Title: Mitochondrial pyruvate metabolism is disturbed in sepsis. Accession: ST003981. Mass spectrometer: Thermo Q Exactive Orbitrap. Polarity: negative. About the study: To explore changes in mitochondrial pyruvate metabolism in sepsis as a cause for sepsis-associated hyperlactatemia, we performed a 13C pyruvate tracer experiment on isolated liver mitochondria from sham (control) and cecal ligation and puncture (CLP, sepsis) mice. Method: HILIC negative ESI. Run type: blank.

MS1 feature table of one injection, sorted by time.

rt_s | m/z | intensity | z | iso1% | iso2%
647 | 96.970 | 5.6e6 | - | - | -
647 | 171.986 | 1.9e6 | - | - | -
648 | 262.129 | 3.6e5 | - | - | -
649 | 86.061 | 8.2e5 | - | - | -
652 | 146.966 | 1.1e6 | - | - | -
655 | 197.007 | 2.2e6 | - | - | -
655 | 172.909 | 3.8e5 | - | - | -
656 | 169.051 | 1.1e6 | - | - | -
656 | 170.015 | 3.5e5 | - | - | -
661 | 169.012 | 6.1e6 | - | - | -
661 | 169.051 | 1.0e6 | - | - | -
661 | 155.035 | 8.1e5 | - | - | -
663 | 418.225 | 3.9e5 | - | - | -
671 | 205.071 | 1.5e6 | - | - | -
672 | 172.062 | 5.4e5 | - | - | -
672 | 216.160 | 3.6e5 | - | - | -
675 | 390.230 | 1.2e6 | 1 | 20 | -
678 | 175.025 | 3.6e5 | - | - | -
684 | 88.004 | 7.0e5 | - | - | -
685 | 204.087 | 1.5e7 | 1 | 9 | -
686 | 87.010 | 3.3e5 | - | - | -
687 | 188.093 | 2.3e6 | - | - | -
690 | 240.048 | 3.6e5 | - | - | -
691 | 141.019 | 4.8e5 | - | - | -
692 | 155.035 | 7.6e5 | - | - | -
693 | 158.046 | 1.1e6 | - | - | -
693 | 204.124 | 3.5e5 | - | - | -
693 | 170.046 | 3.4e5 | - | - | -
694 | 167.035 | 7.5e5 | - | - | -
695 | 246.134 | 4.8e5 | - | - | -
697 | 142.051 | 1.9e6 | - | - | -
697 | 155.035 | 8.6e5 | - | - | -
697 | 153.019 | 7.1e5 | - | - | -
698 | 99.009 | 3.0e6 | - | - | -
698 | 130.944 | 1.3e7 | - | - | -
698 | 166.087 | 3.6e6 | - | - | -
698 | 114.020 | 8.8e5 | - | - | -
699 | 131.035 | 7.7e6 | - | - | -
699 | 170.082 | 3.7e6 | - | - | -
699 | 203.056 | 3.2e6 | - | - | -
699 | 155.035 | 9.4e5 | - | - | -
699 | 173.045 | 5.5e5 | - | - | -
702 | 167.091 | 3.9e5 | - | - | -
703 | 160.062 | 1.5e6 | - | - | -
703 | 164.889 | 5.2e5 | - | - | -
703 | 185.065 | 3.5e5 | - | - | -
703 | 161.890 | 3.4e5 | - | - | -
704 | 156.067 | 1.6e6 | - | - | -
705 | 126.056 | 5.4e5 | - | - | -
706 | 189.040 | 3.5e5 | - | - | -
706 | 224.092 | 4.8e5 | - | - | -
706 | 227.053 | 3.3e5 | - | - | -
710 | 117.056 | 9.4e6 | - | - | -
710 | 184.061 | 4.0e6 | - | - | -
711 | 209.082 | 3.5e5 | - | - | -
712 | 162.888 | 3.6e5 | - | - | -
713 | 214.071 | 4.4e5 | - | - | -
713 | 353.160 | 9.2e5 | - | - | -
714 | 211.022 | 6.8e5 | - | - | -
715 | 185.045 | 1.1e6 | - | - | -
716 | 200.165 | 2.3e6 | - | - | -
716 | 103.029 | 4.3e5 | - | - | -
717 | 139.040 | 8.4e5 | - | - | -
717 | 197.012 | 3.9e5 | - | - | -
718 | 350.162 | 3.6e5 | - | - | -
718 | 432.242 | 3.5e5 | - | - | -
719 | 201.169 | 3.4e5 | - | - | -
720 | 227.041 | 6.4e5 | - | - | -
720 | 186.002 | 3.2e5 | - | - | -
721 | 233.102 | 7.0e5 | - | - | -
723 | 111.045 | 7.3e5 | - | - | -
724 | 129.056 | 1.1e7 | 1 | 6 | -
724 | 200.056 | 4.6e5 | - | - | -
732 | 139.040 | 7.2e5 | - | - | -
732 | 109.066 | 4.5e5 | - | - | -
732 | 218.103 | 4.0e6 | 1 | 11 | -
733 | 214.072 | 4.3e5 | - | - | -
735 | 220.082 | 1.1e6 | - | - | -
737 | 265.030 | 4.0e5 | - | - | -
737 | 187.061 | 3.4e6 | - | - | -
737 | 101.023 | 5.4e5 | - | - | -
738 | 234.098 | 2.4e6 | - | - | -
738 | 114.092 | 2.2e6 | - | - | -
739 | 102.028 | 3.0e6 | - | - | -
739 | 99.045 | 1.2e6 | - | - | -
739 | 225.038 | 8.4e5 | - | - | -
740 | 352.157 | 6.5e6 | - | - | -
740 | 183.027 | 4.1e6 | - | - | -
741 | 100.934 | 8.5e6 | - | - | -
742 | 130.944 | 1.3e7 | - | - | -
742 | 116.921 | 3.6e6 | - | - | -
742 | 147.066 | 1.9e6 | - | - | -
744 | 219.143 | 9.1e5 | - | - | -
744 | 147.030 | 7.1e5 | - | - | -
748 | 199.061 | 6.2e5 | - | - | -
751 | 230.103 | 5.6e5 | - | - | -
752 | 212.056 | 5.1e5 | - | - | -
754 | 154.015 | 2.5e6 | - | - | -
754 | 186.077 | 1.6e6 | - | - | -
754 | 218.139 | 7.6e6 | - | - | -
